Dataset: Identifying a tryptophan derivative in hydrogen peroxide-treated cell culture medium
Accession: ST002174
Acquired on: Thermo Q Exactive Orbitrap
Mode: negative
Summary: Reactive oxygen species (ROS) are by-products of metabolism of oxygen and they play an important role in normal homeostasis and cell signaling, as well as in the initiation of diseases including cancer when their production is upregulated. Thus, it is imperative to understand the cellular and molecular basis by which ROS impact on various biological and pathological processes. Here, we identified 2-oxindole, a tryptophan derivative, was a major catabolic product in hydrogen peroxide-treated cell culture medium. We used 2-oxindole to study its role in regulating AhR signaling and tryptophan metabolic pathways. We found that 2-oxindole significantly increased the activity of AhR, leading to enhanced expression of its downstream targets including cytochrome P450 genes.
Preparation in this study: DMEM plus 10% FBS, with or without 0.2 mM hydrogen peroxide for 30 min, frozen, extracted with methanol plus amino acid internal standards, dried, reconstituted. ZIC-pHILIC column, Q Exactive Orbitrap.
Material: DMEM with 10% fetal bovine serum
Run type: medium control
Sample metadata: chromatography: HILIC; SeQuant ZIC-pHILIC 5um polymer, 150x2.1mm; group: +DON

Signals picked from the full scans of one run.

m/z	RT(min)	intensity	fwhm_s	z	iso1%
235.0668	11.85	4.8e4	11	-	-
282.0078	11.87	1.6e5	11	-	-
80.9641	11.87	1.2e5	86	-	-
159.9920	11.87	6.7e4	14	-	-
104.0147	11.87	6.5e4	14	-	-
209.0122	11.87	4.4e4	9	-	-
148.0340	11.87	3.2e4	11	-	-
355.9784	11.87	2.8e4	9	-	-
279.1213	11.87	2.7e4	9	-	-
284.1382	11.87	2.6e4	12	-	-
173.0085	11.87	2.5e4	12	-	-
188.0170	11.87	2.3e4	11	-	-
609.0865	11.90	2.3e5	11	1	19
326.0389	11.90	2.2e5	9	1	6
194.0245	11.90	2.1e5	27	-	-
302.5337	11.90	1.9e5	12	2	25
468.9995	11.90	8.1e4	7	-	-
335.0266	11.90	7.4e4	13	-	-
304.0389	11.90	6.3e4	11	2	19
401.0065	11.90	4.0e4	8	-	-
208.0837	11.90	3.7e4	12	-	-
288.0061	11.90	3.6e4	9	-	-
524.0809	11.90	3.6e4	8	-	-
314.0420	11.90	3.3e4	7	-	-
285.9865	11.90	3.2e4	11	-	-
303.5369	11.90	3.2e4	13	-	-
627.0982	11.90	2.8e4	7	-	-
243.0985	11.90	2.7e4	13	-	-
393.0953	11.90	2.7e4	11	-	-
139.0061	11.90	2.7e4	17	-	-
174.0877	11.90	2.5e4	12	-	-
296.0381	11.90	2.3e4	9	-	-
190.0173	11.92	2.5e5	26	-	-
132.0557	11.92	1.9e5	44	-	-
613.1419	11.92	1.2e5	12	1	22
192.0174	11.92	1.1e5	11	-	-
232.0103	11.92	9.1e4	11	-	-
278.0341	11.92	6.5e4	9	-	-
130.0401	11.92	6.5e4	18	-	-
147.0667	11.92	6.0e4	20	-	-
